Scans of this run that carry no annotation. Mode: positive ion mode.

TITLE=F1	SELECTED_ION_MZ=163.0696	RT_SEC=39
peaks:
105.0331 = 100.0
106.0123 = 22.0
116.0307 = 17.4
117.9816 = 32.6
131.0327 = 22.7
140.1006 = 28.0
140.9828 = 14.4
145.9281 = 17.4
152.0482 = 24.2

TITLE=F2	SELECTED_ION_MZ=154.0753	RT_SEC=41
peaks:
88.9529 = 5.1
93.0318 = 3.4
97.0562 = 4.7
111.0427 = 14.0
112.9871 = 4.9
113.9677 = 4.0
114.0407 = 16.2
116.9839 = 3.8
119.0385 = 4.7
119.9488 = 4.5
125.0568 = 5.3
128.0402 = 6.0
131.0248 = 5.5
134.0621 = 12.1
136.0906 = 5.5
148.0238 = 5.7
152.0297 = 4.3
154.0755 = 100.0

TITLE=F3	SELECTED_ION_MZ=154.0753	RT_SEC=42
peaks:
105.0266 = 11.1
111.0435 = 9.9
114.0427 = 19.1
115.0023 = 9.9
116.9290 = 9.9
125.0515 = 12.0
132.0249 = 11.1
133.0152 = 8.3
140.9502 = 5.6
151.0270 = 9.6
154.0755 = 100.0

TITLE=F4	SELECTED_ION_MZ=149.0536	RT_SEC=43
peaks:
77.0322 = 8.4
105.0334 = 100.0
106.0371 = 11.1
106.0542 = 5.9
117.0368 = 8.4
118.9804 = 5.7
129.0476 = 6.9
130.0418 = 7.4
135.0912 = 4.2

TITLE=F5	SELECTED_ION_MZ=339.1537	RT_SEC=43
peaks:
160.0746 = 3.7
337.1045 = 100.0
339.1523 = 13.2

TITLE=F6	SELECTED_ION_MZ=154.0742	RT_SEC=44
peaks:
94.0648 = 6.9
105.0414 = 12.2
105.1188 = 13.8
111.0018 = 10.3
113.0234 = 7.5
114.0419 = 19.4
119.0876 = 6.9
125.0909 = 5.3
131.9519 = 13.8
154.0751 = 100.0

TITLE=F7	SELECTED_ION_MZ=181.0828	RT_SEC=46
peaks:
97.9608 = 7.8
99.9976 = 12.5
105.0298 = 10.2
109.0630 = 7.5
112.0745 = 6.8
120.0421 = 12.2
123.0276 = 7.1
127.0355 = 11.2
131.9715 = 7.5
135.1133 = 7.1
137.0567 = 8.8
139.9663 = 7.8
141.9592 = 15.6
159.9738 = 21.4
160.0620 = 9.5
173.0506 = 9.5
174.9686 = 10.2
181.0822 = 100.0

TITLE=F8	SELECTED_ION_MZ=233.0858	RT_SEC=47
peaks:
87.0952 = 55.2
100.0364 = 37.9
105.0330 = 31.0
139.0374 = 37.9
148.0349 = 56.9
158.9975 = 32.8
162.0162 = 55.2
163.0273 = 51.7
181.0393 = 63.8
182.0781 = 39.7
188.0287 = 48.3
191.0161 = 44.8
193.9879 = 37.9
200.0850 = 53.4
207.0313 = 32.8
215.0223 = 100.0
215.0900 = 44.8
218.0360 = 65.5

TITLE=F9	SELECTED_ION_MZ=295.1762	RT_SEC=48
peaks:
107.0500 = 4.5
112.0790 = 3.8
113.0717 = 3.8
130.1064 = 2.6
149.0587 = 4.2
179.0002 = 2.4
199.0760 = 2.4
218.1133 = 2.5
236.1264 = 2.7
239.0353 = 2.2
257.1432 = 3.3
258.1483 = 3.5
267.0550 = 3.3
275.1508 = 11.3
276.1535 = 5.4
277.1690 = 8.4
278.1427 = 2.3
295.1765 = 100.0

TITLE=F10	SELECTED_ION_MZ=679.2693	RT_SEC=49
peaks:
217.0180 = 4.8
313.9677 = 5.2
337.1058 = 70.9
337.1564 = 5.8
338.1053 = 18.1
339.0785 = 4.3
346.0438 = 5.5
349.6570 = 4.2
359.6876 = 4.0
364.6631 = 4.5
365.1321 = 100.0
366.1388 = 34.5
445.0907 = 3.6
447.1544 = 4.6
467.4442 = 4.2
505.0349 = 3.6
645.3625 = 3.9
676.1922 = 3.9

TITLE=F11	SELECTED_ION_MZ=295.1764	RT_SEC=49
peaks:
107.0482 = 3.8
110.0771 = 3.1
113.0692 = 13.6
133.0552 = 2.6
147.1250 = 4.5
179.1213 = 3.6
206.1187 = 11.3
207.1140 = 4.2
218.1175 = 9.2
226.0929 = 2.7
242.0067 = 3.7
258.0417 = 3.2
261.1212 = 5.4
275.1548 = 7.3
276.1596 = 5.3
277.1637 = 10.2
279.2751 = 3.4
295.1764 = 100.0

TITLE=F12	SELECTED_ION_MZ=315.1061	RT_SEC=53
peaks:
105.0341 = 15.3
149.0597 = 100.0
150.0650 = 15.8

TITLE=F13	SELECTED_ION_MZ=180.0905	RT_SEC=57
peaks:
81.0697 = 3.4
98.9842 = 6.9
113.9652 = 4.9
125.0963 = 5.6
127.0054 = 3.4
127.0504 = 5.0
133.0018 = 3.6
142.0632 = 5.5
143.1063 = 14.7
144.0640 = 22.1
147.0402 = 5.8
150.0657 = 5.2
155.0414 = 6.1
157.9744 = 8.5
158.9357 = 3.4
171.0854 = 100.0
180.0910 = 87.9

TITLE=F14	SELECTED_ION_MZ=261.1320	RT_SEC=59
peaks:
108.0870 = 2.0
132.0997 = 2.2
134.9793 = 2.0
138.0641 = 2.0
143.1022 = 9.7
147.1373 = 2.2
171.0853 = 20.9
180.0916 = 65.8
183.0909 = 3.6
185.1954 = 2.8
188.0742 = 2.0
190.1057 = 2.2
199.0566 = 3.3
217.0744 = 10.1
235.0815 = 2.0
238.0134 = 2.8
242.0191 = 2.4
261.1290 = 100.0

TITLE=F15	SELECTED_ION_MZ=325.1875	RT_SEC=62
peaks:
136.9995 = 9.6
137.0603 = 39.4
151.0874 = 8.7
162.0519 = 7.9
176.0928 = 8.2
183.1007 = 13.1
193.0412 = 8.2
194.0320 = 8.5
239.1019 = 9.9
241.2159 = 8.5
249.0639 = 9.6
255.1256 = 8.7
269.0807 = 8.5
271.0822 = 8.2
296.0134 = 13.1
307.1718 = 25.7
323.1846 = 7.6
325.1905 = 100.0

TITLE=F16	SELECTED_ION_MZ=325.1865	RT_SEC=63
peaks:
105.0346 = 12.2
111.0440 = 7.4
114.0958 = 7.4
137.0616 = 19.9
165.0794 = 8.0
181.0828 = 9.8
181.1009 = 17.3
182.9976 = 8.3
187.0226 = 8.9
189.0846 = 8.3
213.1089 = 11.9
223.1317 = 13.7
248.1308 = 18.2
266.1279 = 9.5
277.0862 = 8.0
278.1032 = 7.4
307.1762 = 7.7
325.1847 = 100.0

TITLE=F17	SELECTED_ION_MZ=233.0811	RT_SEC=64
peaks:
105.0335 = 100.0
111.0790 = 42.9
111.0991 = 44.9
114.1013 = 63.3
160.0592 = 61.2
160.9135 = 44.9
164.0733 = 51.0
187.8193 = 69.4
191.0221 = 57.2
194.0303 = 49.0
197.0047 = 91.8
203.1161 = 93.9
209.0693 = 63.3
215.0317 = 73.5
216.9306 = 44.9
228.9586 = 38.8

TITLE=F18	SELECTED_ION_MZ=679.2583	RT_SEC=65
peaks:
184.1037 = 7.6
199.0641 = 8.0
324.9379 = 4.5
337.1033 = 45.4
338.1150 = 7.8
344.8955 = 5.4
365.1357 = 100.0
365.9099 = 5.8
366.1423 = 17.9
372.0221 = 4.8
447.6825 = 8.0
481.0650 = 5.8
485.0578 = 5.4
491.1415 = 4.7
495.0209 = 5.8
500.8861 = 4.8
545.0294 = 4.7
589.7369 = 5.0

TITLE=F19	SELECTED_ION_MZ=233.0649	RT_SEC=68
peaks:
105.0332 = 70.0
165.0025 = 36.7
179.0741 = 46.7
180.0921 = 58.3
186.0549 = 31.7
187.0762 = 33.3
196.9817 = 33.3
197.0070 = 31.7
209.0604 = 100.0

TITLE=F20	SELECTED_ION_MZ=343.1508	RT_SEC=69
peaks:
84.9649 = 5.3
105.0319 = 11.1
106.0301 = 3.8
149.0597 = 3.1
162.9934 = 3.9
163.0747 = 100.0
164.0750 = 13.0
194.9980 = 3.1
209.1285 = 3.1
210.0611 = 4.0
238.9993 = 3.6
239.0806 = 3.3
255.0764 = 3.5
257.0462 = 3.9
265.1014 = 3.3
314.1082 = 3.1
325.1385 = 4.0

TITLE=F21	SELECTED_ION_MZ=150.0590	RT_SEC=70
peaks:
91.0557 = 16.5
99.0045 = 11.2
105.0328 = 100.0
106.0331 = 32.5
117.0396 = 13.3
127.0460 = 14.9
128.0183 = 14.9
131.9959 = 20.2
135.1018 = 15.4
139.0615 = 23.9
146.0320 = 11.2
150.0618 = 95.2

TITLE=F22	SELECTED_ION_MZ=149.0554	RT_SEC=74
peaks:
80.9903 = 8.1
102.9609 = 7.1
104.0117 = 6.1
105.0315 = 100.0
106.0347 = 9.4
117.0385 = 9.1
122.0196 = 8.4
132.0107 = 5.5
134.0909 = 10.0
134.9903 = 7.8

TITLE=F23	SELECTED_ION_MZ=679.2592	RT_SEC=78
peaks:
167.1079 = 4.1
217.0784 = 3.4
287.0671 = 3.7
337.1040 = 50.1
338.0462 = 5.2
338.1130 = 17.1
345.9905 = 4.4
365.0832 = 3.4
365.1357 = 100.0
366.1398 = 28.9
367.1535 = 5.2
460.7798 = 3.7
521.9224 = 4.0
524.1366 = 3.4
543.4174 = 4.4
551.4059 = 5.3
572.6044 = 3.4
623.0086 = 4.2

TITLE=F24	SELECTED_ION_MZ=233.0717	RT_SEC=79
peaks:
88.0786 = 37.9
89.9868 = 34.5
102.0506 = 51.7
105.0334 = 46.5
106.0367 = 100.0
112.9964 = 50.0
118.0699 = 37.9
125.0973 = 56.9
179.0045 = 32.8
181.0560 = 36.2
188.0658 = 34.5
201.0653 = 50.0
209.8479 = 32.8
210.9501 = 63.8
211.0166 = 31.0
214.0606 = 44.8
215.0255 = 56.9
219.0175 = 44.8

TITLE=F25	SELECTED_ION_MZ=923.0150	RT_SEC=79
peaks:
229.9216 = 7.9
246.9206 = 6.3
247.9318 = 13.3
248.9169 = 5.9
250.9181 = 6.1
299.9277 = 6.5
321.9278 = 13.1
339.9414 = 5.2
341.9374 = 11.0
451.9536 = 6.4
545.9554 = 7.0
565.9734 = 18.7
566.9622 = 6.3
677.9790 = 51.6
678.9583 = 8.2
789.9886 = 49.1
790.9951 = 5.9
923.0147 = 100.0

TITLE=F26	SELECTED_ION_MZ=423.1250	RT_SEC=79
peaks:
123.0276 = 6.7
123.0438 = 19.1
139.0387 = 49.6
145.9436 = 8.5
161.0503 = 5.4
165.0576 = 11.2
181.0411 = 5.4
197.0115 = 5.4
207.0658 = 5.4
240.7668 = 7.0
281.0793 = 6.3
291.0862 = 100.0
292.0900 = 27.1
365.1304 = 9.4
367.2327 = 5.4
394.8181 = 5.6
420.1360 = 7.8
421.0263 = 8.1

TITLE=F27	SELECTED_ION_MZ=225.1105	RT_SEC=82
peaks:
88.0377 = 10.0
123.0871 = 11.2
150.0200 = 8.1
167.0697 = 6.5
179.1149 = 8.7
182.9477 = 6.9
184.9568 = 9.3
184.9881 = 10.0
186.0063 = 5.6
195.0338 = 5.0
200.9825 = 7.2
203.9997 = 5.9
210.0787 = 7.5
225.1082 = 100.0

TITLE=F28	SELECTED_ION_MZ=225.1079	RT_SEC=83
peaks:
81.0319 = 5.3
85.0306 = 4.9
105.0334 = 27.6
108.0520 = 5.1
112.0826 = 5.1
126.0184 = 8.0
126.0603 = 5.7
152.0430 = 4.5
154.9395 = 4.7
155.9623 = 5.1
163.0695 = 4.3
172.9529 = 5.5
177.9786 = 4.3
179.9828 = 9.8
187.9755 = 4.9
209.9477 = 5.1
215.0292 = 6.8
225.1102 = 100.0

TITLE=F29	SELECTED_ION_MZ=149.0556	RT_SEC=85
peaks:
93.0572 = 6.6
105.0332 = 100.0
105.9621 = 9.5
106.0339 = 9.1
113.9612 = 8.6
125.0405 = 21.0
138.0260 = 10.7
147.0545 = 11.9

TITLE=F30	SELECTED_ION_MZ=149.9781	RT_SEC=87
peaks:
102.9716 = 10.6
103.0571 = 5.4
105.0334 = 26.6
106.0389 = 4.9
115.0114 = 7.4
116.9874 = 8.9
121.0096 = 8.3
128.0191 = 8.6
129.0399 = 9.4
135.1026 = 6.6
138.0422 = 6.3
149.9795 = 100.0

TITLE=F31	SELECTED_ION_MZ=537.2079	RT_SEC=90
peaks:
197.0130 = 3.6
225.1094 = 8.4
252.9956 = 5.2
303.0949 = 4.0
314.0635 = 3.2
337.1026 = 100.0
338.1040 = 21.1
339.1116 = 11.8
359.0857 = 3.1
362.9807 = 3.8
366.1317 = 3.9
366.8168 = 3.2
428.0223 = 3.9

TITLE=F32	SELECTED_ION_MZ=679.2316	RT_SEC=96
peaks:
168.2118 = 5.7
197.0245 = 7.8
222.8376 = 7.6
243.1005 = 4.6
246.9094 = 5.5
287.1167 = 5.0
296.7308 = 4.8
327.9954 = 7.6
334.0941 = 4.6
337.1050 = 66.1
338.1104 = 16.0
365.1366 = 100.0
366.1418 = 31.4
368.0422 = 5.9
408.0220 = 5.3
502.0700 = 5.9
505.0842 = 5.0
511.2129 = 4.6

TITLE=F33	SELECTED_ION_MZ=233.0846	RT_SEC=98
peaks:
105.0405 = 47.4
148.9873 = 34.2
151.0744 = 26.3
157.0522 = 53.9
166.9084 = 23.7
178.9923 = 23.7
188.0192 = 57.9
191.0090 = 38.2
197.0129 = 100.0
199.0446 = 30.3
203.9333 = 23.7
209.0677 = 28.9
210.0667 = 46.1
212.9541 = 30.3
215.0227 = 44.7
219.0157 = 21.1
227.0383 = 43.4
231.0437 = 26.3

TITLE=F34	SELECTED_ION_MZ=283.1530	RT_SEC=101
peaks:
83.0875 = 7.2
90.9438 = 7.2
95.0460 = 9.0
105.0325 = 13.3
123.0712 = 7.5
125.0614 = 12.6
139.0394 = 12.6
145.1253 = 7.8
149.0545 = 8.7
191.0206 = 7.8
215.0114 = 14.2
233.0309 = 9.0
238.0445 = 8.4
257.0622 = 8.7
260.0906 = 9.0
267.0852 = 9.6
275.0935 = 9.3
283.1509 = 100.0

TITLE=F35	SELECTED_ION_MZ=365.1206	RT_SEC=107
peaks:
90.0545 = 17.6
106.0371 = 17.1
137.0956 = 17.1
144.9942 = 13.6
154.0558 = 14.2
169.0463 = 14.8
184.0312 = 18.2
184.0962 = 15.3
189.0859 = 14.8
195.1063 = 17.1
196.9824 = 14.8
202.0367 = 14.2
218.1171 = 16.5
251.0798 = 13.6
271.0694 = 14.2
277.1514 = 18.8
299.1295 = 13.6
321.1237 = 100.0

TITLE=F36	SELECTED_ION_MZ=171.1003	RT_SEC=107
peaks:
84.9577 = 8.5
97.0667 = 8.5
99.0429 = 9.8
102.9701 = 9.2
111.0421 = 5.2
111.0706 = 6.2
124.0746 = 6.2
125.0952 = 8.5
126.0628 = 7.5
128.0712 = 15.1
133.0991 = 9.5
142.0495 = 14.8
160.0739 = 8.2
169.0423 = 6.2
171.1004 = 100.0

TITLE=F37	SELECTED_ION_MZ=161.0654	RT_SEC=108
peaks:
95.0856 = 7.0
100.9915 = 7.3
116.0293 = 8.2
126.0145 = 7.0
145.0791 = 5.8
147.0824 = 6.4
148.0538 = 11.7
155.9772 = 5.5
156.0508 = 10.5
161.0659 = 100.0

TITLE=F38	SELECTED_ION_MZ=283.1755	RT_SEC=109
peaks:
89.0598 = 100.0
107.0643 = 9.5
133.0842 = 64.8
161.0698 = 11.3
167.9798 = 7.0
175.9806 = 6.8
177.1113 = 36.3
197.0158 = 8.2
215.0213 = 9.5
219.1015 = 10.2
221.1327 = 7.5
223.1008 = 11.1
228.1130 = 7.5
240.1479 = 7.5
270.0673 = 8.8
273.1099 = 7.5
281.1371 = 9.8
283.1778 = 93.0

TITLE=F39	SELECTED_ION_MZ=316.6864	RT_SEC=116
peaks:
102.0903 = 4.0
105.0336 = 11.7
149.0589 = 100.0
150.0646 = 11.1
180.1049 = 3.2
239.1505 = 3.9
298.6743 = 5.9
307.6777 = 4.8

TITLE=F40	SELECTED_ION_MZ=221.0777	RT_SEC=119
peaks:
81.0706 = 8.3
98.0605 = 5.3
105.0323 = 13.6
125.0571 = 6.5
148.0790 = 5.6
150.9675 = 6.2
160.0916 = 5.3
172.0492 = 8.0
179.0667 = 5.6
187.1002 = 7.4
197.9538 = 6.5
200.1189 = 6.5
202.1601 = 8.0
203.1311 = 4.7
211.0928 = 6.8
215.0214 = 5.3
216.9722 = 5.0
221.0807 = 100.0

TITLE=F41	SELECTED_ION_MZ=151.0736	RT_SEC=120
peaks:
85.0294 = 60.8
95.0509 = 78.4
99.0009 = 41.2
105.0719 = 100.0
106.0346 = 47.1
107.0511 = 41.2
122.0153 = 39.2
123.0762 = 84.3
134.0980 = 54.9
136.0331 = 54.9
149.0267 = 33.3
151.0750 = 96.1

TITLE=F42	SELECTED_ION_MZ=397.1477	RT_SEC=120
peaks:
86.0974 = 8.2
140.1042 = 7.6
150.0994 = 9.4
171.0924 = 9.7
209.0760 = 28.4
216.0497 = 7.9
239.0625 = 8.2
255.0689 = 8.5
273.0230 = 7.9
286.1562 = 8.5
292.1599 = 10.3
307.8701 = 7.9
338.1046 = 10.0
353.1796 = 9.1
360.1147 = 10.0
367.1278 = 9.4
380.1340 = 7.9
397.1480 = 100.0

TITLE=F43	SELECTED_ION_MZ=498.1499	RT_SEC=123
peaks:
87.0472 = 5.3
115.0378 = 8.3
125.0611 = 10.9
133.0496 = 13.7
134.0518 = 6.1
153.0577 = 14.1
170.0557 = 5.0
178.0621 = 5.7
185.0802 = 100.0
197.0775 = 7.1
209.0797 = 11.7
227.0962 = 17.1
263.0972 = 4.7
277.0596 = 4.6
281.0984 = 10.7
347.1379 = 12.9
453.1331 = 7.3
498.1513 = 57.8

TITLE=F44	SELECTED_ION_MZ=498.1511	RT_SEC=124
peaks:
86.0337 = 15.2
87.0450 = 14.8
133.0494 = 61.9
140.0514 = 15.6
153.0550 = 33.2
167.0754 = 16.0
185.0815 = 100.0
186.0883 = 21.7
195.0718 = 16.0
199.1040 = 18.4
209.0799 = 34.4
227.0943 = 21.7
251.1146 = 16.4
267.1227 = 19.3
281.0947 = 24.2
282.1167 = 18.0
301.0721 = 18.8
317.1212 = 34.4

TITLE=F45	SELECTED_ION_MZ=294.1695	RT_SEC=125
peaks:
85.0436 = 1.5
88.0816 = 1.9
107.0475 = 3.6
113.0730 = 2.8
129.1142 = 4.0
129.9796 = 1.7
131.0460 = 1.6
147.0428 = 2.9
147.1228 = 11.3
148.1259 = 1.6
169.0652 = 1.6
189.0559 = 2.6
205.0482 = 1.6
225.0944 = 5.9
235.0771 = 2.2
238.1046 = 1.5
285.1684 = 7.5
294.1693 = 100.0

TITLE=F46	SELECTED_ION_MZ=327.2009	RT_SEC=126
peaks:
89.0592 = 100.0
123.0407 = 8.1
133.0848 = 61.9
134.0893 = 12.1
177.1120 = 37.1
178.1165 = 9.6
179.1086 = 7.8
204.9799 = 8.8
218.0911 = 8.3
221.1427 = 11.6
255.1040 = 9.6
267.1307 = 8.1
272.7382 = 11.9
277.0457 = 8.6
291.1179 = 9.3
296.1263 = 10.6
314.1574 = 8.8
327.1962 = 89.2

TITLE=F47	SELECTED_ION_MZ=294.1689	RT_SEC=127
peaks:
81.0688 = 5.0
102.0913 = 5.8
105.0327 = 10.1
132.0529 = 5.4
147.0470 = 10.5
147.1255 = 12.3
155.0956 = 7.5
160.0975 = 5.6
189.0608 = 6.0
193.1392 = 10.3
209.0774 = 6.2
225.0680 = 9.0
225.0993 = 11.4
231.1527 = 7.7
259.0536 = 5.2
273.3077 = 7.8
277.1797 = 5.8
294.1665 = 100.0

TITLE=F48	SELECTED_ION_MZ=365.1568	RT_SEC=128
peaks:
140.1143 = 12.4
185.0533 = 9.6
206.1472 = 12.1
235.0901 = 10.1
243.0943 = 11.3
246.9203 = 10.1
252.1808 = 9.3
255.0330 = 14.4
260.2422 = 10.4
272.1329 = 9.9
275.8747 = 10.1
278.1765 = 13.0
279.1771 = 13.2
290.0783 = 10.1
341.9214 = 10.7
346.1544 = 9.6
347.1566 = 17.2
363.1617 = 100.0

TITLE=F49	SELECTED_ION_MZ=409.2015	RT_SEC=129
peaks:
136.0709 = 9.8
149.0130 = 8.0
169.1235 = 8.5
173.0581 = 7.0
191.1377 = 7.0
212.1238 = 7.2
239.0662 = 7.5
278.1561 = 9.0
309.0301 = 9.3
336.9854 = 7.7
342.0403 = 11.1
365.1506 = 10.1
377.3569 = 8.2
388.9725 = 8.5
391.1967 = 45.9
392.1963 = 10.8
407.0588 = 8.5
409.2040 = 100.0

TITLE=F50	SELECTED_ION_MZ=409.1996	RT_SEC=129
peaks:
155.1799 = 3.9
161.0097 = 3.5
217.1127 = 3.9
224.0206 = 4.2
238.0361 = 4.3
305.0836 = 4.2
307.0936 = 7.3
315.1736 = 4.2
329.0996 = 3.7
332.0782 = 4.1
335.0221 = 3.8
353.1156 = 3.8
383.0819 = 3.8
391.1905 = 17.3
392.2004 = 4.3
407.0768 = 3.8
407.1902 = 5.6
409.2028 = 100.0

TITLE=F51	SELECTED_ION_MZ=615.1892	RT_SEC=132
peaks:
301.0690 = 14.5
337.1048 = 100.0
338.1067 = 14.0

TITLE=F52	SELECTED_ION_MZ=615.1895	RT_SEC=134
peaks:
204.0696 = 3.7
227.1889 = 4.0
271.0607 = 4.8
299.1387 = 3.9
300.0502 = 3.4
301.0700 = 10.7
318.0885 = 4.2
337.1053 = 100.0
338.1044 = 34.4
339.1036 = 3.7
349.2063 = 3.2
409.1928 = 3.1
413.7153 = 3.4
483.1002 = 3.6
493.4209 = 3.1
613.1279 = 3.0

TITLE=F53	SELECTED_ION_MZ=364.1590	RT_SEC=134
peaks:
116.0339 = 4.2
126.9337 = 3.8
142.0867 = 3.4
202.1085 = 100.0
203.1123 = 6.9
255.0998 = 4.0
362.2379 = 7.8

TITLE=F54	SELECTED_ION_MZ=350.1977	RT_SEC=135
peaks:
105.0345 = 11.0
157.0455 = 5.1
187.0351 = 6.5
225.0846 = 12.8
246.0739 = 7.2
259.1371 = 6.7
262.1344 = 9.3
269.1703 = 5.4
275.1177 = 5.9
278.1733 = 10.0
282.1064 = 5.9
316.1182 = 5.1
320.6776 = 8.7
332.6898 = 9.5
341.1868 = 11.0
341.6678 = 5.2
342.1983 = 7.5
350.1954 = 100.0

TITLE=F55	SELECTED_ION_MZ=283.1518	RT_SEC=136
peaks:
95.0492 = 3.4
99.0850 = 3.0
105.0310 = 3.6
131.0488 = 2.8
162.0626 = 2.3
175.0586 = 3.0
189.1078 = 4.8
197.0459 = 3.2
198.0953 = 2.9
201.1945 = 2.5
231.1319 = 3.9
255.0087 = 2.4
265.1427 = 13.8
266.1417 = 5.8
267.0596 = 3.1
281.0042 = 2.4
281.0859 = 4.1
283.1511 = 100.0

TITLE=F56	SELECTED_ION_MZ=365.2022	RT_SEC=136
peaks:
107.0491 = 7.8
114.1029 = 9.3
131.1298 = 6.8
176.0795 = 5.4
200.1210 = 5.5
202.1111 = 21.2
223.0792 = 6.5
240.1395 = 9.0
241.0982 = 5.1
255.0989 = 9.2
256.1189 = 6.1
275.1712 = 17.2
287.0734 = 5.2
297.1113 = 12.6
356.1951 = 10.9
356.7030 = 9.2
363.2490 = 12.7
365.2005 = 100.0

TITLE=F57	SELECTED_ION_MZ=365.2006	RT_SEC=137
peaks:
107.0476 = 3.3
114.1021 = 9.4
131.1300 = 4.6
167.0871 = 3.8
191.0735 = 5.4
202.1077 = 4.6
204.0967 = 3.6
217.0452 = 4.6
223.0784 = 5.1
224.0916 = 4.5
256.1077 = 4.6
275.1645 = 5.0
286.1400 = 4.1
289.0687 = 3.9
293.1768 = 5.6
297.1145 = 6.4
356.2092 = 3.8
365.1976 = 100.0

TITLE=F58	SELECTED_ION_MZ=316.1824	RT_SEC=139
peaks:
105.0346 = 4.4
137.0612 = 5.6
147.1249 = 4.4
149.0597 = 100.0
150.0634 = 8.5
316.1815 = 67.2

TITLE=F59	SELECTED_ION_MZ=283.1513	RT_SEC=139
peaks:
106.0481 = 3.0
120.0787 = 3.7
135.1624 = 3.4
139.0341 = 3.0
146.1000 = 3.5
158.0062 = 3.5
177.1290 = 3.6
211.1444 = 3.5
213.0546 = 3.0
223.0462 = 3.9
245.0462 = 3.0
253.0713 = 3.5
261.0495 = 3.0
265.1373 = 19.6
268.1521 = 3.6
270.0707 = 3.0
281.1367 = 6.8
283.1511 = 100.0

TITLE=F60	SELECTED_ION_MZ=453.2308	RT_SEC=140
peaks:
97.0283 = 4.7
105.0218 = 5.4
167.0728 = 4.7
197.1230 = 4.8
210.7861 = 4.8
225.0706 = 4.8
237.0108 = 5.0
241.0989 = 5.9
273.0775 = 7.8
279.1315 = 4.8
293.1783 = 18.7
293.6874 = 8.0
323.1926 = 5.7
408.9815 = 6.1
435.2204 = 28.4
436.2275 = 7.3
451.2184 = 9.2
453.2277 = 100.0

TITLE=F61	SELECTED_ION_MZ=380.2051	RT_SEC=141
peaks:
137.0544 = 7.2
157.1053 = 6.2
175.1173 = 6.7
181.0520 = 6.5
197.0177 = 6.7
203.1775 = 6.5
228.0986 = 6.5
233.0078 = 9.6
257.1660 = 7.5
258.1441 = 8.7
278.1306 = 7.9
297.0697 = 7.7
301.1372 = 8.7
308.6903 = 7.5
321.0780 = 8.4
360.1638 = 8.4
371.1978 = 6.5
380.2052 = 100.0

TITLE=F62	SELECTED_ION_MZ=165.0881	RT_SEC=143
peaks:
84.9596 = 12.4
109.0605 = 10.5
115.9901 = 5.1
123.0796 = 4.6
149.1002 = 5.9
165.0859 = 100.0

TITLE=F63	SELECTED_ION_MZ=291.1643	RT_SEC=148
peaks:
98.0606 = 6.4
124.9883 = 4.5
131.1281 = 7.9
140.0798 = 7.7
157.1065 = 6.5
161.0900 = 3.8
203.8036 = 4.4
213.0406 = 3.7
223.0304 = 3.9
230.0473 = 5.8
262.0670 = 3.9
262.1498 = 5.9
267.1001 = 5.8
273.1816 = 5.5
274.1084 = 4.3
278.0589 = 4.3
289.1748 = 5.0
291.1618 = 100.0

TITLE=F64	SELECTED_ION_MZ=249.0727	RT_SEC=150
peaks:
119.0806 = 8.5
121.0606 = 8.5
123.0816 = 6.6
137.0465 = 11.1
146.0688 = 7.9
149.0215 = 6.2
149.0912 = 8.2
160.0548 = 8.9
163.0434 = 7.5
164.0179 = 6.6
173.9944 = 7.9
195.1297 = 5.6
219.0731 = 8.5
223.0579 = 8.9
225.0456 = 8.2
239.1413 = 6.6
241.0795 = 8.9
249.0750 = 100.0

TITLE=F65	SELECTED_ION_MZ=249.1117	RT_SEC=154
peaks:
124.0747 = 9.5
129.0715 = 7.0
130.0809 = 7.3
142.0789 = 8.1
145.0994 = 9.8
160.9977 = 7.5
162.0694 = 9.5
163.1142 = 7.0
169.0594 = 7.0
180.0504 = 7.3
186.0678 = 7.5
187.0820 = 11.2
198.0645 = 8.7
203.0681 = 8.7
204.0508 = 7.5
215.0008 = 10.1
234.0363 = 7.3
249.1140 = 100.0

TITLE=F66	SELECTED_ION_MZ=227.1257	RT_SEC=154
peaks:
80.0620 = 9.6
82.0391 = 13.7
95.0744 = 8.3
99.0833 = 16.9
105.0281 = 8.0
107.0537 = 12.5
109.1000 = 10.2
147.0756 = 11.2
151.1088 = 8.9
163.1008 = 7.7
168.0704 = 8.0
169.0877 = 9.6
179.0390 = 7.7
180.1776 = 10.5
186.0428 = 11.8
191.0151 = 9.6
194.0791 = 8.9
227.1268 = 100.0

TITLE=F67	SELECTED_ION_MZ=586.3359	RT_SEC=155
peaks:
114.1001 = 3.9
149.0591 = 3.4
195.0828 = 5.0
223.0763 = 3.9
224.0786 = 2.9
250.1118 = 3.5
255.1040 = 6.6
266.0868 = 3.7
286.9894 = 3.2
297.1128 = 11.0
337.1078 = 6.4
365.1355 = 5.6
396.1769 = 3.0
438.2065 = 2.9
526.3025 = 3.5
543.3219 = 9.6
544.3263 = 6.7
586.3348 = 100.0

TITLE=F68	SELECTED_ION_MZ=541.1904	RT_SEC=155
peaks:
151.0433 = 5.9
172.1194 = 6.3
218.0922 = 7.1
220.0307 = 6.8
252.1028 = 5.3
329.0809 = 8.6
335.1411 = 5.4
337.1030 = 48.9
360.1941 = 6.1
368.9445 = 5.3
383.1741 = 5.3
417.1016 = 5.9
481.1888 = 5.3
509.9981 = 6.6
523.2750 = 7.3
538.1760 = 7.8
539.2640 = 11.9
541.1873 = 100.0

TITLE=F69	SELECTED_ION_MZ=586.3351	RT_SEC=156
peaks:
89.1080 = 10.2
145.0781 = 9.9
191.0352 = 11.3
238.0600 = 10.5
255.1025 = 25.2
267.1574 = 10.8
269.1684 = 14.5
281.1374 = 11.6
283.0911 = 9.9
337.1050 = 26.1
365.0592 = 11.6
373.0543 = 10.2
455.2296 = 10.8
491.2138 = 10.5
509.2747 = 14.5
526.3034 = 11.6
543.3281 = 26.9
586.3321 = 100.0

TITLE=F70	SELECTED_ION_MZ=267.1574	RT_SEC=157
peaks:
101.0615 = 3.9
109.0587 = 4.0
117.0313 = 3.9
124.0698 = 6.5
145.0584 = 3.9
147.0756 = 4.6
152.0765 = 4.0
169.0461 = 5.9
201.0376 = 3.9
209.1198 = 8.8
211.0759 = 5.1
215.0197 = 4.9
222.1301 = 4.9
249.1225 = 3.9
249.1494 = 5.4
250.0640 = 4.6
265.1804 = 3.9
267.1567 = 100.0

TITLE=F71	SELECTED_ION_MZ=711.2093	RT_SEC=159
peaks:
211.9942 = 11.2
227.1248 = 10.5
239.9965 = 8.9
257.9343 = 8.9
295.1127 = 8.9
318.9084 = 8.9
338.1030 = 8.9
365.0182 = 10.2
365.1323 = 39.9
427.1425 = 10.9
453.1783 = 13.4
475.1086 = 10.2
502.1686 = 9.9
512.1245 = 8.9
549.1523 = 37.7
592.7153 = 9.9
668.7498 = 9.9
711.2014 = 100.0

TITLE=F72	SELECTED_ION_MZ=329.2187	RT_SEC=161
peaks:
107.0878 = 8.1
109.1003 = 7.8
112.0878 = 5.5
122.0471 = 5.1
139.0308 = 5.2
149.0236 = 5.8
149.0571 = 30.0
155.1094 = 25.3
158.0890 = 8.7
175.1159 = 21.3
237.0853 = 5.7
271.1782 = 5.1
284.8731 = 5.1
295.1898 = 5.4
327.1381 = 4.9
327.1795 = 6.1
327.2155 = 5.4
329.2203 = 100.0

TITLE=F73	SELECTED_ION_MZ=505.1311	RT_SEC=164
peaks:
122.0384 = 6.2
128.0540 = 3.8
223.1383 = 3.7
239.0672 = 3.8
253.1279 = 4.5
265.1326 = 3.6
267.1675 = 5.9
291.0392 = 4.2
332.8197 = 3.5
335.7804 = 3.7
337.1057 = 10.0
338.1147 = 3.9
348.1634 = 3.8
353.1525 = 3.5
382.8376 = 3.3
502.2319 = 4.2
503.2331 = 8.3
505.1297 = 100.0

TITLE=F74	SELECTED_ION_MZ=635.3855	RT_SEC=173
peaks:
89.0600 = 69.6
133.0867 = 64.7
175.0891 = 12.9
177.1134 = 47.0
265.1660 = 34.1
283.1756 = 13.8
291.1176 = 14.3
319.1454 = 17.8
321.1305 = 19.2
325.1607 = 18.6
337.1056 = 28.4
353.2154 = 24.9
474.0344 = 11.5
516.3446 = 14.3
573.1496 = 13.2
587.6262 = 13.2
633.2353 = 12.9
635.3892 = 100.0

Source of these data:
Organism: Homo sapiens
MS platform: maXis
Run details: material: feces
Data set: Danone fermentation study
